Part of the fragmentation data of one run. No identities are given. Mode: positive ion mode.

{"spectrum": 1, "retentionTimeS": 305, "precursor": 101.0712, "mz_values": [101.0715,100.1117,101.1828,101.4890,101.2088,101.4730], "intensity_values": [100,17,11,9,8,6]}

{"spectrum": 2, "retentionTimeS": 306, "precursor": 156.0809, "mz_values": [156.0831,98.0614,87.0432], "intensity_values": [100,20,17]}

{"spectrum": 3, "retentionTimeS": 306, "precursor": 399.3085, "mz_values": [399.3074,329.0176,190.1312,261.1138,381.2488,200.1173,177.1152,397.2936,247.1693,274.9232,340.1381,206.9873,329.2534,290.9438,254.1023,259.0937,355.2031,270.9030], "intensity_values": [100,25,16,16,15,15,15,14,12,12,12,11,11,11,11,11,10,10]}

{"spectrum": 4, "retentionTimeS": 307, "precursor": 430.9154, "mz_values": [226.9566,158.9640,429.3091,135.0036,230.0294,387.1452,294.9503,429.2565,142.9746,225.1078,407.3612,90.9775,327.2243,429.3404,391.0749,276.1180,362.9270,164.9103], "intensity_values": [100,64,30,26,23,23,23,22,21,20,20,20,20,20,19,18,18,17]}

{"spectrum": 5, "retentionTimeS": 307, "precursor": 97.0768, "mz_values": [97.0775,87.3366], "intensity_values": [100,24]}

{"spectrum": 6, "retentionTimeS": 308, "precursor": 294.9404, "mz_values": [226.9538,158.9638,90.9768,253.1217,244.9861,249.1532,207.1075,124.0387,209.1525,262.1236,250.1476,210.1889,254.1539,177.7826,252.1326,239.0907,292.7814,125.0883], "intensity_values": [100,81,51,41,36,34,33,30,26,26,24,23,23,22,22,21,21,20]}

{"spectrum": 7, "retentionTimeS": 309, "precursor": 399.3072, "mz_values": [399.3064,167.0850,337.1125,265.1613,397.2906,245.0919,261.1073,244.9705,254.1064,184.0076,177.1126,362.8845,265.1322,217.0934,222.9650,262.1092,397.3419,332.8115], "intensity_values": [100,23,18,18,16,16,15,14,14,12,12,12,12,11,11,11,11,11]}

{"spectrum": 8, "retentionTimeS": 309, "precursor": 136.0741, "mz_values": [119.0957,119.0545,108.0679,109.0768,96.0557], "intensity_values": [100,98,87,84,25]}

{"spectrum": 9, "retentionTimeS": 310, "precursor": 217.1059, "mz_values": [217.1086,90.9765,80.9474,208.9830,188.1244,158.0988,136.1101,201.1080,122.0604,163.0771,159.0526,198.1311,148.9383,178.1195,120.9274,158.0763,175.1127,200.1483], "intensity_values": [100,34,30,24,21,21,20,18,16,16,13,13,11,10,10,8,7,7]}

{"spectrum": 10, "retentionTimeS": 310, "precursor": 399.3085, "mz_values": [399.3072,261.1078,383.1886,397.1808,215.1031,397.4027,355.1934,137.1093,369.3249,329.2485,256.1166,351.2051,397.2561,351.3227,86.0942,262.1108,359.3030,291.1576], "intensity_values": [100,19,18,14,14,13,11,11,11,11,11,11,11,10,10,10,10,10]}

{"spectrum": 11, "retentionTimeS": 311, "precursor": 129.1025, "mz_values": [129.1030,88.9829], "intensity_values": [100,21]}

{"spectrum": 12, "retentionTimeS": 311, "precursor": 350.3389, "mz_values": [350.3418,172.0999,271.7903,113.1358,122.1174,281.1287,331.1938,322.3473,165.1629,321.3189,226.9577,127.1119,151.0932,219.0603,178.1644,100.0778,283.1600,154.1734], "intensity_values": [100,17,17,16,15,15,15,15,14,14,13,12,12,12,12,11,11,11]}

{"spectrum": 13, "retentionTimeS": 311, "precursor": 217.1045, "mz_values": [217.1041,176.0978,161.1177,158.0986,175.0677,90.9915,201.0887,158.0801,98.9611,157.1575,159.1126,170.1571,177.0727,80.9478,187.1410,177.0992,201.1112,175.1230], "intensity_values": [100,29,27,27,26,26,23,23,20,20,18,18,18,18,18,18,17,16]}

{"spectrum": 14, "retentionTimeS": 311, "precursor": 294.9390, "mz_values": [226.9507,158.9643,90.9769,209.1236,188.0533,193.0951,165.1297,229.2480,237.1576,227.9652,207.1416,226.0660,143.0338,159.9686,235.1777,140.1052,101.0628,177.0463], "intensity_values": [100,92,70,38,28,26,25,24,24,22,21,21,20,20,19,18,18,18]}

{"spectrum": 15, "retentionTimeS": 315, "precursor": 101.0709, "mz_values": [101.0698,101.1066,100.0759], "intensity_values": [100,15,12]}

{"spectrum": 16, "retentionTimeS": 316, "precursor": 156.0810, "mz_values": [156.0815,87.0432,97.0774,86.0591,109.0746], "intensity_values": [100,17,15,12,8]}

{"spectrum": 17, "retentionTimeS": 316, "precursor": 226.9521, "mz_values": [90.9769,158.9645,210.1544,127.1178,125.0994,114.0883,184.9859,162.1138,226.9552,186.9972,149.0601,158.9967,108.9867,209.1606,183.0354,191.1416,202.9965,141.1003], "intensity_values": [100,90,19,12,10,10,9,9,9,8,8,8,8,7,7,7,7,7]}

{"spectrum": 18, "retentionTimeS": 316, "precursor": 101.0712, "mz_values": [101.0713,101.0929,101.1089,100.1098], "intensity_values": [100,35,33,19]}

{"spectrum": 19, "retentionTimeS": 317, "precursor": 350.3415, "mz_values": [350.3430,151.0946,321.3170,216.9285,158.9675,151.1301,121.1046,303.3083,148.9821,113.1339,290.9881,233.0770,80.9491,97.1010,296.0531,181.1038,295.7658,227.2396], "intensity_values": [100,25,20,17,15,15,15,14,13,13,13,13,13,13,13,12,12,11]}

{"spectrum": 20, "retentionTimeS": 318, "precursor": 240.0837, "mz_values": [105.0333,172.0997,106.0374,215.9961,140.0511,86.0573,143.1147,186.2310,117.0912,177.1098,194.0827,200.1172,87.0413,164.0816,163.0778,172.8258,158.0761,180.0616], "intensity_values": [100,92,62,53,51,50,50,46,44,40,38,38,37,37,34,34,25,16]}

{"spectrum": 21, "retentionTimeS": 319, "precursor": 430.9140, "mz_values": [226.9530,90.9754,180.1763,415.2555,293.0670,129.1001,158.9628,429.2697,229.9598,326.9542,428.2473,158.9898,363.2062,393.2201,429.1529,390.3277,290.1371,339.3317], "intensity_values": [100,44,36,29,28,27,26,26,24,23,23,23,22,22,21,21,20,20]}

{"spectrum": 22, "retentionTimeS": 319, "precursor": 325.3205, "mz_values": [325.3217,158.9626,90.9730,284.8144,139.0436,255.1246,238.8846,265.2485,256.1286,125.0770,124.0873,262.2521,263.1996,97.0990,323.1868,308.2516,268.1610,282.3201], "intensity_values": [100,92,76,36,35,31,29,29,29,28,27,26,25,23,22,21,20,19]}

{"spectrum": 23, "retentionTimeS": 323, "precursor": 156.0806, "mz_values": [156.0810,97.0775,109.0768,101.0689], "intensity_values": [100,12,11,6]}

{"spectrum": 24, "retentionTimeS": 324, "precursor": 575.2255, "mz_values": [337.1079,261.1129,338.1061,365.1360,339.0507,218.9227,336.1866,301.2057,437.2084,258.9406,270.1318,158.9634,324.9951,345.1660,119.9741,271.1458,573.4454,309.0069], "intensity_values": [100,49,31,21,14,13,12,12,12,11,11,11,11,11,11,11,10,10]}

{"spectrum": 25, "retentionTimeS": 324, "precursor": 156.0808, "mz_values": [156.0810,101.0711,121.0698,154.0726,107.0885,95.0569], "intensity_values": [100,28,21,18,16,3]}

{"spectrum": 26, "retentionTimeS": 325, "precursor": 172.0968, "mz_values": [172.0967,87.0447], "intensity_values": [100,88]}

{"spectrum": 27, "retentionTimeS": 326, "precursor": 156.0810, "mz_values": [156.0819,154.0701,138.0656], "intensity_values": [100,17,15]}

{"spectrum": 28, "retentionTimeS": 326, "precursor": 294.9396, "mz_values": [226.9516,90.9776,158.9647,226.9135,249.1440,91.9788,159.1207,96.1183,243.2037,293.1054,293.1292,277.2032,101.0631,230.0027,253.1318,151.1500,182.1921,212.0093], "intensity_values": [100,76,50,34,34,22,22,21,19,19,18,17,17,17,16,16,16,16]}

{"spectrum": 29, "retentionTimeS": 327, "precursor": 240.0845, "mz_values": [172.0966,240.0870,163.0770,143.9465,105.0352,87.0453,112.0792,118.1000,223.1326,141.1053,158.0802,182.0606,184.2050,171.9232,164.0794,218.1909,140.0516,172.1579], "intensity_values": [100,84,60,29,28,27,24,24,21,21,16,16,15,12,11,11,6,4]}

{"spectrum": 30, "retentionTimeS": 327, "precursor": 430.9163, "mz_values": [226.9536,365.1350,158.9677,227.9581,429.3185,269.0840,90.9770,217.0705,219.0199,226.9896,303.0388,80.9474,428.2199,256.0663,373.1104,364.9676,377.9263,281.1397], "intensity_values": [100,44,43,42,30,28,27,22,20,20,20,20,20,19,19,19,19,18]}

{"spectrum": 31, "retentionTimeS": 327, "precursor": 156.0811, "mz_values": [156.0828,134.9623,154.0629,103.8686], "intensity_values": [100,22,15,8]}

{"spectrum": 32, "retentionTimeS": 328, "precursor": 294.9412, "mz_values": [226.9521,90.9770,158.9654,237.1109,277.0481,125.0554,107.9257,213.1866,249.1905,145.1035,153.1317,178.1865,263.0525,223.0995,228.1675,265.2498,277.2037,107.0867], "intensity_values": [100,37,29,17,16,15,15,15,15,14,14,14,11,11,11,11,11,10]}

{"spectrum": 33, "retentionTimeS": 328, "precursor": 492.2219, "mz_values": [261.1112,172.0972,254.1001,262.1129,158.9614,288.2417,263.1557,173.0986,224.1014,486.8264,255.1099,221.0079,126.0668,265.1494,190.0580,405.3907,175.1133,378.7351], "intensity_values": [100,56,52,48,20,16,16,16,15,14,14,14,14,14,13,13,13,13]}

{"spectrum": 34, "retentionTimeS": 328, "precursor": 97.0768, "mz_values": [97.0766,97.0368,96.0716,97.3700], "intensity_values": [100,38,24,20]}

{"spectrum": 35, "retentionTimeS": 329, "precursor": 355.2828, "mz_values": [355.2840,353.3566,217.0751,216.9359,158.9678,211.1736,230.1597,150.9814,218.0824,284.1782,171.1499,200.1067,194.0114,209.2279,269.2668,337.2230,137.1329,233.0917], "intensity_values": [100,66,34,28,22,22,22,22,22,21,20,20,19,19,19,19,19,19]}

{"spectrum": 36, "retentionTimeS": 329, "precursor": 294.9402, "mz_values": [90.9772,226.9509,158.9661,249.1776,255.1382,159.9646,171.0667,91.9827,109.0667,165.1099,199.0282,133.0865,149.1353,227.0005,227.9492,168.0429,293.2779,293.1430], "intensity_values": [100,93,38,36,35,34,34,32,30,30,29,28,28,25,24,24,24,23]}

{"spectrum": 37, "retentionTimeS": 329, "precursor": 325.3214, "mz_values": [158.9633,325.3247,182.1466,189.0505,259.1297,90.9769,258.9505,90.9919,210.1809,264.1626,201.1261,323.1594,210.1607,225.1321,289.1839,100.1120,111.1152,256.9675], "intensity_values": [100,88,34,32,30,29,29,28,27,26,26,25,24,24,24,23,23,22]}

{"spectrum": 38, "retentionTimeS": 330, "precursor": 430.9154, "mz_values": [226.9521,158.9631,429.3262,174.1029,148.0471,151.0303,365.1399,365.2033,429.1216,350.2417,429.1669,187.1526,427.3318,104.0085,161.0224,188.0922,277.0908,343.7789], "intensity_values": [100,83,58,37,32,30,26,26,26,25,25,24,23,22,22,22,22,22]}

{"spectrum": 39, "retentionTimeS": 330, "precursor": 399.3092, "mz_values": [399.3091,261.1169,352.3770,359.8091,187.0248,161.0704,205.1072,211.1071,352.8063,265.1330,162.9938,167.0855,135.0012,218.1323,152.0926,301.2212,261.0664,190.9194], "intensity_values": [100,22,21,20,19,17,17,17,17,16,16,15,15,14,13,13,13,13]}

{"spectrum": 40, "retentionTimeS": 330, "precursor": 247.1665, "mz_values": [124.0872,186.1104,193.1373,125.0876,165.0767,211.1360,136.8886,130.0913,188.1194,206.1906,107.0866,178.1306,205.1271,148.0859,173.0981,191.0623,125.0686,201.1317], "intensity_values": [100,48,33,30,29,29,27,27,25,24,23,23,23,22,22,22,21,21]}

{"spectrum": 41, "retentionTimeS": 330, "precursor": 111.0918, "mz_values": [111.0915,95.9934], "intensity_values": [100,8]}

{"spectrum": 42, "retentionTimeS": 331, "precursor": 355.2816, "mz_values": [355.2824,353.3517,177.1153,332.8516,233.2308,305.2087,353.2612,157.1328,217.0232,158.9645,218.9253,339.2337,221.0417,124.0808,208.1045,225.0242,289.1393,353.2281], "intensity_values": [100,42,19,18,18,17,16,15,15,14,14,14,13,13,13,12,12,12]}

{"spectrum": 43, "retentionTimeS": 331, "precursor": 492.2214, "mz_values": [261.1096,254.1012,307.2057,172.0988,262.1124,158.9633,240.9729,319.1609,255.1264,124.0897,365.1303,400.2696,218.9136,227.9895,226.9540,338.1210,248.8790,288.1766], "intensity_values": [100,30,14,14,13,11,10,10,9,9,9,9,8,8,8,8,8,7]}

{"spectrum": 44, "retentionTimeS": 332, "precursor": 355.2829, "mz_values": [355.2834,226.9510,353.3488,294.0927,217.0777,129.1048,283.1829,286.1213,90.9765,309.1427,125.0727,310.2973,323.2057,240.0817,310.8381,286.8381,293.1320,299.0092], "intensity_values": [100,21,20,9,8,8,8,8,8,8,7,6,6,6,6,6,6,6]}

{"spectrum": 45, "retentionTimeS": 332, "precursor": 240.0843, "mz_values": [172.0954,105.0367,163.0758,183.1187,158.0818,117.0894,174.0645,238.1356,173.0979,181.2269,98.0949,155.0562,164.0850,165.0890,222.1079,208.0814,187.1249,106.0375], "intensity_values": [100,54,41,28,28,26,24,23,23,23,22,22,21,20,20,18,17,17]}

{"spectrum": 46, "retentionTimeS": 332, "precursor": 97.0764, "mz_values": [97.0765,80.6863], "intensity_values": [100,22]}

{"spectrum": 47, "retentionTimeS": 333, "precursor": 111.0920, "mz_values": [111.0931,95.0818], "intensity_values": [100,11]}

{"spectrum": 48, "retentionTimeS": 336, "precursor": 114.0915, "mz_values": [114.0913,86.5894], "intensity_values": [100,8]}

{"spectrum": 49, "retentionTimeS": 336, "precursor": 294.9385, "mz_values": [158.9657,226.9532,90.9757,249.1440,226.9880,161.0221,227.9557,80.9473,250.1604,171.1469,209.1153,247.9609,293.1287,233.2218,277.1498,87.0433,160.9716,293.1015], "intensity_values": [100,84,39,32,26,25,24,24,23,22,20,19,19,18,17,17,16,14]}

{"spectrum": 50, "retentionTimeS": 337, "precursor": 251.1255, "mz_values": [251.1237,194.1412,234.0757,205.1380,184.9799,232.1209], "intensity_values": [100,27,22,21,19,16]}

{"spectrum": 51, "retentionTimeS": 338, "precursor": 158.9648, "mz_values": [90.9766,140.1196,114.0961,96.9131,91.9825], "intensity_values": [100,23,16,13,11]}

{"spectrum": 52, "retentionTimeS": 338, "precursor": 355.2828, "mz_values": [355.2814,353.3523,353.2838,218.9190,176.1167,353.2427,239.1771,334.8134,97.1011,320.2561,216.9212,285.0633,338.2930,161.0853,265.1843,227.2188,271.1488,353.1867], "intensity_values": [100,24,11,11,10,10,9,9,8,8,8,8,8,8,8,8,7,7]}

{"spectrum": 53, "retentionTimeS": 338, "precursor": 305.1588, "mz_values": [305.1587,269.2240,289.1834,303.1222,186.1120,203.8644,303.0696,218.1848,236.9225,260.1458,151.0447,303.1700,205.1239,285.1741,138.9009,225.1765,257.1328,287.0843], "intensity_values": [100,22,19,19,19,19,16,16,16,16,15,14,13,12,12,12,11,10]}

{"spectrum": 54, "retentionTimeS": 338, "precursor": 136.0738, "mz_values": [95.0607,108.0804,127.0977,119.0611,109.0727], "intensity_values": [100,84,84,42,22]}

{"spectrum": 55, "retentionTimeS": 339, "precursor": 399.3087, "mz_values": [399.3084,254.0981,109.0664,174.0173,397.3309,203.0475,327.1954,397.3011,144.0845,397.2529,133.0861,203.0786,233.0820,264.1070,329.2485,357.1505,397.1214,397.4185], "intensity_values": [100,15,14,13,13,13,11,11,10,10,10,10,9,9,9,9,9,9]}

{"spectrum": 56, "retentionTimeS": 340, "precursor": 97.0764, "mz_values": [97.0764,97.0090], "intensity_values": [100,27]}

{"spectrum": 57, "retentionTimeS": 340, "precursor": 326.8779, "mz_values": [325.3217,90.9760,325.1963,158.9669,227.1137,202.1165,261.1099,299.1949,211.1731,325.2527,101.0669,111.1149,190.8951,198.1311,283.1763,300.2344,253.1914,272.1284], "intensity_values": [100,69,46,40,32,31,30,26,26,25,25,25,24,24,23,22,21,21]}

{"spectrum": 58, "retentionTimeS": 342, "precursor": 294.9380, "mz_values": [226.9531,90.9770,158.9644,249.1469,266.2605,121.1110,111.0833,137.1301,107.0450,293.2030,136.1238,168.1479,243.1253,213.1245,293.1724,203.1633,254.1029,251.1483], "intensity_values": [100,75,55,45,34,31,24,23,22,20,20,20,20,20,20,18,17,17]}

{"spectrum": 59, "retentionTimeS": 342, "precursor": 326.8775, "mz_values": [90.9766,325.3196,261.1133,158.9643,325.1989,259.0934,260.8790,120.9863,228.1182,209.1120,325.1537,112.0578,182.1914,243.1253,267.2695,270.1440,190.9029,287.1712], "intensity_values": [100,68,40,35,33,28,28,27,27,23,23,22,21,21,21,20,20,20]}

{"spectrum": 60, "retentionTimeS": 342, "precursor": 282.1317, "mz_values": [101.0595,282.1341,186.1144,169.1135,186.0974,239.1334,174.1272,183.1373,200.0918,200.1255,240.2292,236.2063,129.1069,188.1159,255.1467,80.9471,279.3347,216.9613], "intensity_values": [100,90,75,68,62,62,61,58,54,53,48,46,44,44,37,35,27,18]}

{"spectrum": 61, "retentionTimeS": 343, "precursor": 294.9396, "mz_values": [226.9508,90.9751,158.9634,249.1503,161.0245,173.1109,212.1159,227.9595,221.2287,226.1170,92.9785,172.0975,158.8871,213.1857,293.1897,225.1136,293.1455,236.0935], "intensity_values": [100,49,31,20,19,16,16,15,15,15,14,14,13,12,12,11,11,11]}

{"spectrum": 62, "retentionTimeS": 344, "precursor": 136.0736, "mz_values": [136.0750,96.0801,96.0537,84.0222,96.1122], "intensity_values": [100,47,39,37,11]}

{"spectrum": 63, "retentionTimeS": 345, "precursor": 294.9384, "mz_values": [90.9771,226.9522,158.9625,247.2412,279.1923,173.0979,214.1535,171.1572,182.0790,225.1077,293.1456,183.0515,228.9571,249.1425,254.1064,279.1591,172.0975,227.9474], "intensity_values": [100,97,52,27,26,18,18,17,17,17,16,15,15,15,14,14,14,5]}

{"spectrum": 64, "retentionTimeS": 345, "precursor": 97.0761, "mz_values": [97.0760,95.0218,88.2326], "intensity_values": [100,12,9]}

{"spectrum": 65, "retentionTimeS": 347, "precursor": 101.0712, "mz_values": [101.0717,101.1049,100.0899,100.4821], "intensity_values": [100,33,30,20]}

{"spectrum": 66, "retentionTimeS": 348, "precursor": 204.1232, "mz_values": [101.0582,204.1261,144.1080,148.1018,143.9103,87.0414,164.1299,186.1281,130.0848,161.9796,131.0708,163.0974,157.1851,121.9704,128.0655,178.0850,174.1064,187.0896], "intensity_values": [100,86,69,64,59,53,53,49,47,46,44,43,41,34,34,34,31,26]}

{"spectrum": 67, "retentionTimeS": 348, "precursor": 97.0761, "mz_values": [97.0752,78.9809], "intensity_values": [100,3]}

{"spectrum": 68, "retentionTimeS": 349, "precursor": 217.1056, "mz_values": [217.1041,80.9486,126.9721,86.0573,158.9674,176.0974,176.1171,144.1179,177.0280,82.9432,176.1085,201.0720,81.0976], "intensity_values": [100,51,38,31,28,28,27,27,25,22,21,19,9]}

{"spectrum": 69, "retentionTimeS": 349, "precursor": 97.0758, "mz_values": [97.0775,80.9401], "intensity_values": [100,28]}

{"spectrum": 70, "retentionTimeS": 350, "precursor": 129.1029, "mz_values": [129.1029,112.0872,110.0798,85.0348], "intensity_values": [100,25,21,17]}

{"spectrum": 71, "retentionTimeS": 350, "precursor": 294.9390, "mz_values": [226.9538,158.9647,254.0903,90.9754,199.1424,100.0499,226.9876,135.1143,172.0890,226.1048,249.1449,293.1282,214.1183,194.1879,209.1178,153.1309,228.9628,243.1997], "intensity_values": [100,76,40,37,24,23,21,21,21,20,19,18,18,17,17,16,16,15]}

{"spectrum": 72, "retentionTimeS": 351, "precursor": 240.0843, "mz_values": [172.0989,163.0748,240.0866,80.9561,157.1026,198.2260,174.0144,174.1771,123.1213,212.9968,117.0023,168.0657,111.1190,158.0885,174.1036,157.2073], "intensity_values": [100,36,35,32,29,27,26,22,21,21,20,18,16,15,13,5]}

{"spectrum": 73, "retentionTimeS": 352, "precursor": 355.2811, "mz_values": [355.2830,353.3604,218.9192,125.0793,353.1712,184.8905,170.0898,217.0757,133.0883,161.0194,353.2513,347.7557,90.9745,107.0883,132.9851,97.1029,296.1589,89.0618], "intensity_values": [100,26,20,16,15,14,12,11,10,10,10,10,10,9,9,9,9,9]}

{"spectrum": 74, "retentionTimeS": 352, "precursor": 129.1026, "mz_values": [129.1027,79.9752], "intensity_values": [100,11]}

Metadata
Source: Homo sapiens
Instrument: maXis (Bruker Daltonics maXis series)
Study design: Human stool samples were profiled to compare high and low biomass swab and extraction approaches by LC-MS/MS. Runs include a dilution series of a stool sample and plate-based swab extractions.
Preparation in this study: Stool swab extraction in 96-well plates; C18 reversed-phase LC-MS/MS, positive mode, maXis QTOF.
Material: human stool
Title: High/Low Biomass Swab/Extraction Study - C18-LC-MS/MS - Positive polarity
